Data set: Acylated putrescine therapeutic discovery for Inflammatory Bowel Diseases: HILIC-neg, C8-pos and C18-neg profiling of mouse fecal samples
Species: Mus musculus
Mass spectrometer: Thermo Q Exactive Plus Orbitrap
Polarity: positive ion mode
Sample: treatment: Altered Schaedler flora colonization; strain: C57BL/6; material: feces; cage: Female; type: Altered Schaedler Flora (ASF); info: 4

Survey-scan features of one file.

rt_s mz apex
272 271.154 2.3e5
272 431.313 2.7e5
272 675.948 2.5e5
272 411.322 2.0e5
272 349.181 6.2e5
272 419.277 4.5e5
272 409.271 2.6e5
272 229.236 2.5e5
272 549.380 1.9e5
273 371.163 4.6e5
273 358.332 2.9e5
273 463.303 2.7e5
273 527.367 2.5e5
273 507.329 2.4e5
273 428.337 2.0e5
273 237.164 4.9e5
273 313.329 4.0e5
274 368.316 7.2e5
274 390.298 6.0e5
274 238.067 5.6e5
274 360.363 2.8e5
274 638.929 1.9e5
274 422.324 3.2e5
274 480.837 2.2e5
274 300.326 2.0e5
275 326.305 3.2e5
275 302.938 2.5e5
275 449.154 7.7e5
275 314.305 7.3e5
275 336.287 1.1e6
275 330.300 6.3e5
275 385.271 1.9e5
276 363.290 2.2e5
276 309.240 3.9e5
276 366.298 3.7e5
276 497.360 6.1e5
276 660.942 4.6e5
277 482.324 6.4e5
277 498.364 7.4e5
277 652.455 3.5e5
277 661.444 3.1e5
278 608.429 8.4e5
278 630.442 5.7e5
278 439.365 3.3e5
278 565.407 2.4e5
278 586.416 8.9e5
279 346.331 2.8e5
279 382.332 2.0e5
279 555.293 4.6e5
279 573.304 2.9e5
279 427.267 2.7e5
279 543.394 2.1e5
279 564.403 9.5e5
279 542.390 9.1e5
279 608.931 5.7e5
279 587.420 2.2e5
279 437.374 2.1e5
279 682.955 4.3e5
279 409.343 2.3e5
280 295.227 2.8e5
280 269.247 4.9e5
280 498.866 4.3e5
280 683.457 3.4e5
280 428.374 2.6e5
280 311.294 2.0e5
280 261.221 7.1e5
280 335.258 6.2e5
280 427.321 5.5e5
280 462.358 3.8e5
280 384.260 3.6e5
280 391.224 3.5e5
280 401.247 2.0e5
281 520.376 4.5e5
281 393.222 4.3e5
281 455.193 3.4e5
281 396.292 2.5e5
281 369.242 2.4e5
281 657.448 2.0e5
281 243.210 1.9e5
281 229.216 9.6e5
281 630.512 8.5e5
281 387.205 6.0e5
281 685.483 3.4e5
281 365.247 3.2e5
281 379.238 3.0e5
281 644.527 2.5e5
281 457.240 2.3e5
281 351.231 8.4e5
281 671.538 6.4e5
281 345.280 3.7e5
281 653.478 3.6e5
281 452.284 3.2e5
281 469.209 2.4e5
281 629.515 2.0e5
282 401.221 3.6e5
282 359.295 3.2e5
282 578.401 3.1e5
282 329.249 3.0e5
282 243.232 2.5e5
282 343.265 2.1e5
282 704.968 2.5e5
282 588.411 2.0e5
282 384.311 6.6e5
282 342.212 4.8e5
282 328.321 3.0e5
282 271.206 2.1e5
282 350.235 2.0e5
282 600.915 1.9e5
282 542.324 1.2e6
282 604.442 2.5e5
282 556.889 2.0e5
283 275.258 8.9e5
283 336.311 7.7e5
283 265.253 7.1e5
283 363.310 6.8e5
283 323.256 6.0e5
283 478.293 4.7e5
283 407.337 3.1e5
283 288.922 2.8e5
283 544.384 2.4e5
283 705.470 2.1e5
283 332.316 1.9e5
283 319.284 6.8e5
283 600.414 2.2e5
283 292.284 2.0e5
283 318.300 2.7e5
284 473.367 2.8e5
284 556.388 2.8e5
284 386.363 2.6e5
284 480.389 2.0e5
284 500.359 3.6e5
284 645.466 2.1e5
285 666.451 2.6e5
285 426.358 8.3e5
285 456.332 5.0e5
285 436.364 2.0e5
285 351.180 3.8e5
286 523.246 1.0e6
286 688.521 7.2e5
286 313.177 5.1e5
286 291.195 3.8e5
286 732.547 3.5e5
286 533.268 2.6e5
286 644.494 1.1e6
286 511.286 6.3e5
286 560.416 3.6e5
286 986.599 2.3e5
286 472.364 9.7e5
286 527.317 5.5e5
286 569.339 5.2e5
286 558.379 5.1e5
286 689.963 4.2e5
286 467.279 3.7e5
286 584.395 3.6e5
286 311.258 3.6e5
286 541.333 2.2e5
286 530.347 2.1e5
286 479.313 2.0e5
286 428.337 1.0e6
286 329.269 6.8e5
286 305.248 1.9e5
287 237.221 2.4e5
287 412.305 2.3e5
287 690.464 3.2e5
287 385.178 3.1e5
288 363.197 3.8e5
288 527.385 4.2e5
288 365.305 3.3e5
288 659.965 3.1e5
288 681.475 2.7e5
288 402.394 2.6e5
288 615.437 7.8e5
288 637.450 7.2e5
288 399.358 5.0e5
288 312.362 4.4e5
288 421.340 2.6e5
289 387.287 2.1e5
289 659.463 4.9e5
289 571.913 4.4e5
289 481.329 2.7e5
289 593.424 9.2e5
289 638.453 1.9e5
290 711.976 4.7e5
290 617.387 1.9e5
290 571.411 7.0e5
290 549.398 3.3e5
290 408.293 2.1e5
290 449.154 7.8e5
290 252.046 3.1e5
290 527.887 2.5e5
290 594.427 2.1e5
291 238.067 4.9e5
291 358.332 5.6e5
291 375.307 4.6e5
291 733.990 2.2e5
292 402.216 2.1e5
292 534.297 2.1e5
293 586.310 4.3e5
293 410.374 3.1e5
293 580.293 2.2e5
